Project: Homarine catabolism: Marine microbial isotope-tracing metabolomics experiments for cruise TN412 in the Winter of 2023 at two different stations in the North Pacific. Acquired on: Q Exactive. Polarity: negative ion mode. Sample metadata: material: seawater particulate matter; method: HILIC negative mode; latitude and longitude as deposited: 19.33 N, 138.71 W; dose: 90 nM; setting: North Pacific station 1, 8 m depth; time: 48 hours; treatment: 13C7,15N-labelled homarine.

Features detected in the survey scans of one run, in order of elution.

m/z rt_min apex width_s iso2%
186.113 4.53 1.4e5 23 -
239.113 4.53 3.6e4 107 -
92.024 4.55 2.3e5 11 -
145.051 4.55 1.8e5 7 -
111.055 4.55 1.4e5 11 -
86.024 4.55 1.2e5 50 -
96.056 4.55 7.8e4 8 -
99.019 4.55 6.1e4 11 -
97.040 4.55 5.7e4 9 -
212.132 4.55 5.6e4 78 -
162.078 4.55 4.9e4 9 -
116.024 4.55 4.5e4 5 -
122.071 4.55 4.0e4 39 -
239.107 4.55 2.8e4 22 -
132.056 4.56 2.9e5 7 -
120.056 4.56 1.8e5 10 -
121.051 4.56 1.6e5 5 -
105.045 4.56 1.6e5 10 -
130.040 4.56 1.3e5 8 -
133.051 4.56 1.2e5 6 -
171.067 4.56 1.1e5 5 -
131.035 4.56 1.1e5 5 -
118.040 4.56 1.0e5 10 -
157.051 4.56 8.6e4 9 -
159.067 4.56 8.4e4 7 -
177.078 4.56 8.4e4 7 -
89.013 4.56 6.5e4 4 -
90.009 4.56 5.6e4 7 -
144.056 4.56 5.4e4 9 -
175.062 4.56 5.1e4 9 -
119.060 4.56 5.1e4 7 -
172.062 4.56 4.8e4 7 -
189.078 4.56 4.7e4 9 -
93.008 4.56 4.6e4 6 -
100.039 4.56 4.0e4 16 -
187.062 4.56 3.7e4 4 -
198.078 4.56 3.1e4 7 -
117.928 4.56 2.5e4 11 -
160.972 4.59 4.3e4 8 -
79.956 4.62 3.6e4 19 -
206.163 4.62 2.6e4 6 -
61.017 4.64 1.2e5 6 -
61.005 4.64 6.3e4 11 -
95.985 4.65 3.2e4 15 -
182.931 4.67 2.4e4 15 -
74.993 4.68 3.6e4 61 -
143.071 4.68 3.1e4 17 -
214.082 4.70 1.6e5 24 -
121.051 4.71 2.8e5 5 -
66.009 4.71 2.2e5 5 -
163.062 4.71 1.8e5 5 -
148.051 4.71 1.8e5 5 -
110.035 4.71 1.7e5 4 -
136.051 4.71 1.7e5 6 -
133.051 4.71 1.7e5 5 -
122.035 4.71 1.5e5 8 -
124.051 4.71 1.4e5 13 -
131.035 4.71 1.3e5 5 -
107.024 4.71 1.0e5 6 -
135.067 4.71 8.5e4 9 -
175.062 4.71 7.9e4 6 -
121.040 4.71 7.5e4 6 -
149.046 4.71 7.2e4 7 -
97.040 4.71 7.0e4 15 -
146.072 4.71 6.6e4 27 -
162.078 4.71 6.3e4 14 -
172.062 4.71 6.1e4 6 -
133.040 4.71 5.6e4 5 -
116.024 4.71 5.1e4 5 -
165.078 4.71 4.8e4 6 -
148.112 4.73 3.2e4 6 -
71.013 4.74 3.9e4 9 -
119.061 4.74 3.3e4 16 -
84.950 4.76 2.3e5 12 -
115.075 4.76 1.5e5 106 -
61.027 4.76 7.2e4 29 -
207.088 4.76 4.5e4 17 -
144.056 4.78 5.6e4 16 -
200.002 4.79 4.2e4 17 -
162.067 4.84 7.0e4 13 -
61.037 4.85 4.6e4 12 -
184.007 4.85 3.7e4 22 -
92.024 4.87 2.9e5 8 -
68.013 4.87 2.5e5 5 -
81.045 4.87 2.2e5 7 -
145.051 4.87 2.2e5 13 -
82.029 4.87 2.1e5 4 -
123.055 4.87 1.7e5 12 -
134.035 4.87 1.7e5 4 -
118.040 4.87 1.5e5 8 -
95.024 4.87 1.5e5 4 -
65.997 4.87 1.3e5 17 -
150.067 4.87 1.3e5 8 -
138.066 4.87 1.2e5 8 -
147.067 4.87 1.1e5 12 -
159.067 4.87 1.1e5 17 -
186.078 4.87 1.1e5 8 -
134.072 4.87 1.1e5 6 -
157.051 4.87 1.0e5 5 -
67.029 4.87 8.3e4 10 -
108.056 4.87 6.2e4 8 -
189.078 4.87 5.7e4 15 -
96.008 4.87 5.6e4 16 -
114.019 4.87 5.4e4 30 -
107.037 4.87 4.0e4 15 -
239.107 4.88 2.9e4 8 -
61.017 4.90 1.4e5 7 -
61.017 4.91 7.5e4 10 -
143.071 4.91 3.3e4 7 -
148.051 4.93 1.5e5 4 -
173.083 4.93 6.9e4 8 -
90.009 4.93 6.9e4 17 -
244.906 4.93 5.4e4 38 -
89.013 4.93 4.9e4 7 -
212.132 4.93 4.5e4 35 -
61.002 4.96 1.1e5 6 -
114.935 4.98 8.0e4 22 -
170.996 4.98 5.6e4 57 -
122.024 4.98 4.1e4 29 -
310.878 4.98 3.7e4 10 -
61.010 4.98 3.6e4 9 -
148.112 4.98 3.3e4 24 -
115.075 4.99 1.7e5 42 -
155.001 4.99 1.2e5 17 -
227.202 4.99 3.9e4 17 -
212.876 4.99 3.6e4 12 -
103.998 4.99 3.3e4 18 -
206.163 4.99 2.8e4 11 -
93.017 5.01 3.5e4 11 -
325.185 5.01 2.6e4 5 -
61.036 5.08 8.8e4 17 -
92.024 5.10 2.9e5 5 -
124.051 5.10 1.1e5 4 -
65.997 5.10 9.9e4 14 -
159.067 5.10 8.4e4 10 -
87.008 5.10 8.0e4 29 -
97.040 5.10 7.4e4 6 -
100.039 5.10 5.5e4 8 -
99.019 5.10 4.3e4 9 -
114.019 5.10 3.9e4 16 -
61.002 5.11 1.7e5 6 -
272.019 5.11 4.0e4 13 -
74.993 5.11 3.0e4 11 -
103.039 5.13 9.6e4 38 -
61.017 5.13 8.4e4 6 -
135.043 5.13 5.1e4 30 -
312.012 5.13 4.7e4 12 -
212.876 5.13 4.3e4 32 -
94.029 5.13 4.0e4 20 -
235.121 5.14 9.7e4 201 -
222.970 5.14 3.5e4 28 -
206.163 5.14 2.9e4 6 -
134.046 5.16 2.4e5 17 -
101.060 5.16 1.2e5 36 -
139.006 5.16 5.1e4 22 -
239.107 5.16 3.2e4 19 -
132.056 5.17 2.3e5 10 -
133.051 5.17 1.2e5 12 -
157.051 5.17 9.2e4 13 -
144.056 5.17 4.8e4 14 -
90.009 5.17 4.5e4 7 -
93.008 5.17 4.0e4 6 -
311.169 5.17 3.8e4 40 -
249.045 5.17 2.7e4 7 -
190.073 5.17 2.6e4 9 -
120.056 5.19 1.5e5 11 -
145.051 5.19 1.4e5 11 -
121.051 5.19 1.3e5 11 -
184.007 5.19 4.8e4 16 -
96.056 5.21 5.0e4 9 -
173.083 5.21 4.0e4 5 -
185.012 5.21 3.1e4 6 -
143.071 5.21 2.6e4 6 -
146.024 5.22 4.4e4 144 -
61.027 5.24 6.2e4 10 -
221.155 5.24 3.9e4 27 -
166.957 5.24 3.4e4 7 -
88.039 5.27 3.3e4 12 -
61.004 5.28 7.3e4 41 -
139.975 5.28 3.5e4 12 -
214.082 5.30 1.4e5 6 -
61.036 5.30 8.0e4 20 -
473.284 5.30 4.8e4 82 -
206.163 5.30 2.8e4 6 -
327.986 5.30 2.4e4 7 -
134.046 5.31 3.0e5 18 -
312.012 5.33 3.5e4 35 -
72.008 5.33 3.0e4 7 -
249.993 5.34 2.5e4 9 -
107.035 5.37 2.5e5 4 -
61.001 5.37 2.3e5 11 -
74.990 5.37 7.6e4 17 -
163.062 5.37 5.1e4 15 -
107.024 5.37 4.2e4 8 -
325.185 5.37 3.8e4 11 -
61.027 5.39 6.8e4 12 -
238.128 5.39 4.8e4 30 -
250.037 5.39 2.9e4 8 -
122.071 5.39 2.3e4 8 -
115.039 5.40 1.2e5 46 -
